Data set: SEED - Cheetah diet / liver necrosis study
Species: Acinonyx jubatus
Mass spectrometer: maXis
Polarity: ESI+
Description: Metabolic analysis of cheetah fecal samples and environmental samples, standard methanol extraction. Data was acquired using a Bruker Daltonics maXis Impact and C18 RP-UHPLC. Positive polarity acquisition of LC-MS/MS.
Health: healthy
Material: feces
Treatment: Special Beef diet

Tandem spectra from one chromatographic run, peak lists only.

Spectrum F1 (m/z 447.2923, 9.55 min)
idx	mz	INTENSITY %
1	118.0847	8
2	140.0691	6
3	225.0469	5
4	361.0238	3
5	445.2776	27
6	447.2912	100

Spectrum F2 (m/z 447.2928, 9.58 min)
idx	mz	INTENSITY %
1	140.0677	6
2	148.0605	3
3	149.0470	3
4	445.2373	4
5	445.2791	30
6	447.2925	100

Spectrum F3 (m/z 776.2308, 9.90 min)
idx	mz	INTENSITY %
1	223.0635	29
2	267.0013	8
3	281.0504	17
4	285.0100	12
5	297.0808	10
6	299.0629	39
7	300.0667	12
8	341.0226	12
9	355.0706	100
10	356.0704	31
11	357.0688	19
12	359.0289	32
13	371.0992	30
14	372.0993	11
15	373.0904	10
16	415.0357	10
17	429.0877	15
18	445.1225	11

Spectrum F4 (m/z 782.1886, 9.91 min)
idx	mz	INTENSITY %
1	118.0874	5
2	223.0643	8
3	224.0677	5
4	226.0465	5
5	285.0116	9
6	299.0615	9
7	301.0598	8
8	355.0704	18
9	356.0703	16
10	357.0678	24
11	358.0708	12
12	359.0278	6
13	359.0695	7
14	360.0333	7
15	361.0240	9
16	373.0995	6
17	432.0926	7
18	782.1899	100

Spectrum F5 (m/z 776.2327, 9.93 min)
idx	mz	INTENSITY %
1	149.0447	9
2	167.0559	9
3	223.0636	29
4	225.0433	11
5	267.0013	10
6	281.0522	16
7	285.0100	22
8	299.0623	42
9	300.0636	10
10	341.0170	15
11	355.0704	100
12	356.0706	33
13	357.0676	22
14	359.0279	29
15	360.0310	10
16	371.1015	36
17	372.1020	11
18	429.0881	21

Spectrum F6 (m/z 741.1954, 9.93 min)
idx	mz	INTENSITY %
1	147.0652	12
2	149.0448	32
3	167.0546	33
4	221.0867	12
5	225.0450	16
6	239.0959	21
7	281.0522	39
8	285.0128	11
9	299.0620	100
10	300.0626	24
11	341.0152	20
12	355.0681	17
13	359.0298	47
14	360.0323	15
15	361.0282	10
16	415.0363	27
17	416.0383	10
18	429.0851	11

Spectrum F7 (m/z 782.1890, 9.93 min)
idx	mz	INTENSITY %
1	140.0675	4
2	223.0644	9
3	225.0658	4
4	285.0104	5
5	287.0088	4
6	299.0637	8
7	300.0654	7
8	301.0604	9
9	355.0686	11
10	356.0730	17
11	357.0692	23
12	358.0739	9
13	359.0281	7
14	361.0276	10
15	372.1037	5
16	374.1051	5
17	430.0857	5
18	782.1873	100

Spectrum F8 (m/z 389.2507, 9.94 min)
idx	mz	INTENSITY %
1	118.0872	2
2	142.9470	2
3	149.0258	2
4	223.0640	2
5	225.0415	3
6	281.0533	2
7	387.2372	17
8	389.2508	100

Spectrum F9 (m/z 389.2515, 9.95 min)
idx	mz	INTENSITY %
1	140.0680	2
2	149.0224	2
3	152.0339	2
4	225.0440	6
5	300.0588	2
6	387.2334	25
7	389.2509	100

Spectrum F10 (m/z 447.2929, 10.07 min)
idx	mz	INTENSITY %
1	118.0787	4
2	148.0594	5
3	149.0239	9
4	201.0105	3
5	445.2782	30
6	447.2921	100

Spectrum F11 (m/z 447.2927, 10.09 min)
idx	mz	INTENSITY %
1	118.0855	4
2	130.0492	4
3	140.0660	7
4	149.0219	7
5	445.2754	22
6	447.2945	100

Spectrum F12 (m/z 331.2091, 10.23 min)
idx	mz	INTENSITY %
1	156.8891	7
2	158.0155	5
3	329.1931	35
4	331.2072	100

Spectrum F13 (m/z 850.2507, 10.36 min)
idx	mz	INTENSITY %
1	223.0634	25
2	266.9997	8
3	281.0508	12
4	285.0096	16
5	297.0846	8
6	299.0626	32
7	300.0619	10
8	341.0189	13
9	355.0708	100
10	356.0708	29
11	357.0682	19
12	359.0288	25
13	360.0328	11
14	371.1019	39
15	372.1009	13
16	429.0880	24
17	430.0908	10
18	445.1189	9

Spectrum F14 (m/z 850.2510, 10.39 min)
idx	mz	INTENSITY %
1	140.0677	8
2	223.0651	23
3	281.0525	17
4	285.0104	18
5	297.0826	8
6	299.0610	25
7	300.0668	8
8	341.0189	13
9	355.0702	100
10	356.0727	32
11	357.0668	25
12	359.0270	26
13	360.0262	8
14	371.1024	33
15	372.1044	16
16	373.0983	10
17	429.0875	20
18	445.1244	10

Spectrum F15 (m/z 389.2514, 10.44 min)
idx	mz	INTENSITY %
1	84.0459	1
2	118.0849	4
3	140.0675	2
4	149.0249	2
5	387.2360	23
6	389.2517	100

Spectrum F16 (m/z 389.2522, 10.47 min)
idx	mz	INTENSITY %
1	117.9597	2
2	118.0857	3
3	140.0696	5
4	225.0423	4
5	239.9935	2
6	387.2340	18
7	389.2509	100

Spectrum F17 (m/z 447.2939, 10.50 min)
idx	mz	INTENSITY %
1	118.0848	7
2	140.0680	5
3	148.0571	6
4	445.2802	24
5	447.2935	100

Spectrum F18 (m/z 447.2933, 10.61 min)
idx	mz	INTENSITY %
1	118.0851	7
2	445.2792	24
3	447.2910	100

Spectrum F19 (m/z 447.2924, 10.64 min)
idx	mz	INTENSITY %
1	118.0867	7
2	148.0600	2
3	445.2791	22
4	445.3489	2
5	447.2938	100

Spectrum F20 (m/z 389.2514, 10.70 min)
idx	mz	INTENSITY %
1	118.0867	3
2	119.9554	1
3	140.0678	2
4	157.9756	1
5	270.8988	1
6	387.2361	22
7	389.2517	100

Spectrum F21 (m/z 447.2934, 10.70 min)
idx	mz	INTENSITY %
1	89.0604	2
2	118.0851	6
3	140.0665	3
4	148.0600	3
5	444.3296	2
6	445.2806	24
7	447.2935	100

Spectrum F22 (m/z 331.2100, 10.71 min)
idx	mz	INTENSITY %
1	118.0870	8
2	118.9883	5
3	232.8766	4
4	329.1940	29
5	331.2108	100

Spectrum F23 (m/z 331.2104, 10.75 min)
idx	mz	INTENSITY %
1	118.0843	5
2	246.8805	5
3	329.1931	32
4	331.2096	100

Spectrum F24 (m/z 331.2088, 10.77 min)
idx	mz	INTENSITY %
1	118.0858	14
2	250.8884	5
3	252.8803	6
4	329.1956	21
5	331.2089	100

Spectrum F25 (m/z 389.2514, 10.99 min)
idx	mz	INTENSITY %
1	118.0836	2
2	140.0686	3
3	218.0075	1
4	239.9952	2
5	252.8775	1
6	387.1671	1
7	387.2360	21
8	389.2518	100

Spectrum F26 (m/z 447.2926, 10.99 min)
idx	mz	INTENSITY %
1	118.0849	6
2	140.0683	5
3	187.9955	2
4	218.0110	2
5	331.2109	2
6	444.3344	2
7	445.2232	2
8	445.2776	23
9	447.2922	100

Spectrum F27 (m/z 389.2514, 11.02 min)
idx	mz	INTENSITY %
1	118.0854	1
2	140.0679	2
3	270.8902	1
4	303.9037	1
5	387.2357	23
6	389.2515	100

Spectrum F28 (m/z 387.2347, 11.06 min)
idx	mz	INTENSITY %
1	140.0672	14
2	207.0339	8
3	271.9840	7
4	285.8933	7
5	290.8519	8
6	292.8438	11
7	310.8515	7
8	385.2253	9
9	387.2358	100

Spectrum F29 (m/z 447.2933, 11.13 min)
idx	mz	INTENSITY %
1	118.0857	8
2	140.0688	6
3	285.8974	3
4	321.9133	3
5	445.2777	28
6	447.2940	100

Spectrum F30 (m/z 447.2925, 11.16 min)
idx	mz	INTENSITY %
1	118.0860	1
2	140.0687	1
3	148.0606	1
4	243.9482	1
5	315.0050	1
6	317.9429	1
7	321.9126	1
8	349.9268	1
9	445.2764	22
10	447.2925	100

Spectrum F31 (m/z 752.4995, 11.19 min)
idx	mz	INTENSITY %
1	118.0862	10
2	130.0529	3
3	140.0699	11
4	439.2060	10
5	495.2664	79
6	496.2720	23
7	497.2747	4
8	551.3291	100
9	552.3320	37
10	553.3375	10
11	607.3926	99
12	608.3964	46
13	609.3984	11
14	663.4539	90
15	664.4584	37
16	665.4586	10
17	666.4460	3

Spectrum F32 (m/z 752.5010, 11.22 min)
idx	mz	INTENSITY %
1	87.0549	4
2	118.0865	4
3	140.0721	4
4	439.2023	12
5	440.2151	5
6	495.2682	78
7	496.2701	22
8	497.2730	6
9	551.2592	3
10	551.3285	95
11	552.3318	41
12	553.3351	12
13	607.3916	100
14	608.3947	50
15	609.3929	15
16	663.4523	93
17	664.4550	49
18	665.4602	13

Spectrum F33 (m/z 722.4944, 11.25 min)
idx	mz	INTENSITY %
1	118.0858	17
2	140.0699	19
3	156.0426	4
4	170.0437	4
5	257.1472	9
6	439.1967	3
7	495.2668	25
8	551.3274	24
9	552.3333	11
10	607.3932	30
11	608.3979	6
12	609.4002	4
13	663.4578	16
14	664.4451	5
15	665.4529	4
16	685.4338	100
17	686.4397	32
18	687.4377	4

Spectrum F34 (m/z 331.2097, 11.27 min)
idx	mz	INTENSITY %
1	118.0855	4
2	240.2649	4
3	252.8808	5
4	260.8771	4
5	329.1945	40
6	331.2087	100

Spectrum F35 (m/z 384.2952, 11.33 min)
idx	mz	INTENSITY %
1	118.0861	24
2	140.0684	100
3	192.0250	22
4	239.9984	15
5	308.8646	24
6	318.8432	15
7	382.3978	16

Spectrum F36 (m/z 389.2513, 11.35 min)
idx	mz	INTENSITY %
1	140.0678	3
2	252.8807	1
3	273.1732	1
4	293.0258	1
5	331.2078	1
6	387.2361	19
7	389.2511	100

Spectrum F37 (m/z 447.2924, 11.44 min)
idx	mz	INTENSITY %
1	84.0428	1
2	118.0888	3
3	140.0695	6
4	143.0055	1
5	444.3405	2
6	445.2766	21
7	447.2940	100

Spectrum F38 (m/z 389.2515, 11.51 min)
idx	mz	INTENSITY %
1	118.0839	1
2	140.0681	3
3	141.0719	1
4	255.1587	1
5	387.2363	18
6	389.2513	100

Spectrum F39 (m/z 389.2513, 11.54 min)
idx	mz	INTENSITY %
1	118.0885	1
2	140.0672	4
3	142.9493	3
4	159.9920	1
5	192.0229	1
6	239.9979	1
7	387.2354	19
8	389.2506	100

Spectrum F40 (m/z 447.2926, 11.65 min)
idx	mz	INTENSITY %
1	118.0877	3
2	140.0682	6
3	164.9307	2
4	235.1677	2
5	315.0118	2
6	317.0163	1
7	445.2784	26
8	447.2936	100

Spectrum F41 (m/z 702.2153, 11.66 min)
idx	mz	INTENSITY %
1	118.0870	15
2	140.0677	100
3	148.0595	7
4	156.0441	6
5	164.9231	6
6	257.1463	38
7	355.0744	6
8	356.0644	7
9	359.0295	6
10	381.2770	5

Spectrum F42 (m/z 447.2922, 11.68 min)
idx	mz	INTENSITY %
1	118.0843	3
2	140.0681	13
3	146.9102	1
4	164.9287	4
5	214.0105	2
6	315.0127	2
7	445.2777	26
8	447.2935	100

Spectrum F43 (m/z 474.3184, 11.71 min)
idx	mz	INTENSITY %
1	140.0683	100
2	148.0565	7
3	164.9250	7
4	206.9948	6
5	257.1462	9
6	389.2461	6
7	471.3636	7

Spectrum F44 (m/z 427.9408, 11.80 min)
idx	mz	INTENSITY %
1	115.9627	4
2	140.0682	100
3	148.0613	3
4	164.9255	8
5	257.1471	5
6	311.2941	7
7	425.2904	6

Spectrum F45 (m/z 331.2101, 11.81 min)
idx	mz	INTENSITY %
1	140.0704	16
2	165.1147	5
3	214.0047	5
4	237.8958	5
5	329.1934	26
6	331.2094	100

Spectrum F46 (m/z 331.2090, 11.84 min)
idx	mz	INTENSITY %
1	140.0677	11
2	142.9502	3
3	164.9312	6
4	165.1100	3
5	214.0068	7
6	242.8745	2
7	247.8717	2
8	329.1945	24
9	331.2095	100

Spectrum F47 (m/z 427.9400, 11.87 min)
idx	mz	INTENSITY %
1	140.0676	100
2	141.0720	13
3	164.9286	18
4	214.0048	4
5	257.1535	12
6	425.2706	5
7	425.3616	4
8	426.2939	5

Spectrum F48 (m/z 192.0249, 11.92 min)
idx	mz	INTENSITY %
1	107.0478	11
2	116.9757	4
3	118.0859	100
4	135.0462	12
5	149.0987	8

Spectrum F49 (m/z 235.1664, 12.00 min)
idx	mz	INTENSITY %
1	118.0860	100
2	119.0897	10
3	140.0658	16
4	172.9157	16
5	174.9118	6
6	177.9180	5
7	182.9095	5
8	190.9226	14
9	195.9359	6
10	208.9376	7

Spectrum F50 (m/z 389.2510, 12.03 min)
idx	mz	INTENSITY %
1	140.0690	3
2	142.9474	7
3	192.0224	4
4	225.0417	1
5	239.9937	1
6	387.2349	20
7	389.2509	100

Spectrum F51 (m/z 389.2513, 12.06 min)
idx	mz	INTENSITY %
1	140.0692	4
2	142.9495	5
3	192.0251	5
4	286.8357	3
5	387.2347	19
6	389.2516	100

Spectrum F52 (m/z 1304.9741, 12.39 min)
idx	mz	INTENSITY %
1	230.8927	3
2	622.0188	5
3	683.8786	2
4	683.9546	20
5	684.9614	2
6	685.9476	10
7	701.8800	3
8	701.9619	100
9	702.9624	13
10	703.9598	49
11	704.9619	6
12	705.9875	3
13	711.9553	15
14	712.9498	2
15	713.9504	4
16	1304.9669	21

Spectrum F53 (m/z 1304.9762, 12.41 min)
idx	mz	INTENSITY %
1	204.0878	3
2	622.0335	3
3	683.9517	17
4	684.9506	4
5	685.9623	8
6	701.9602	100
7	702.9671	11
8	703.9573	39
9	704.9776	5
10	711.9599	16
11	712.9515	3
12	713.9522	7
13	1304.9744	22
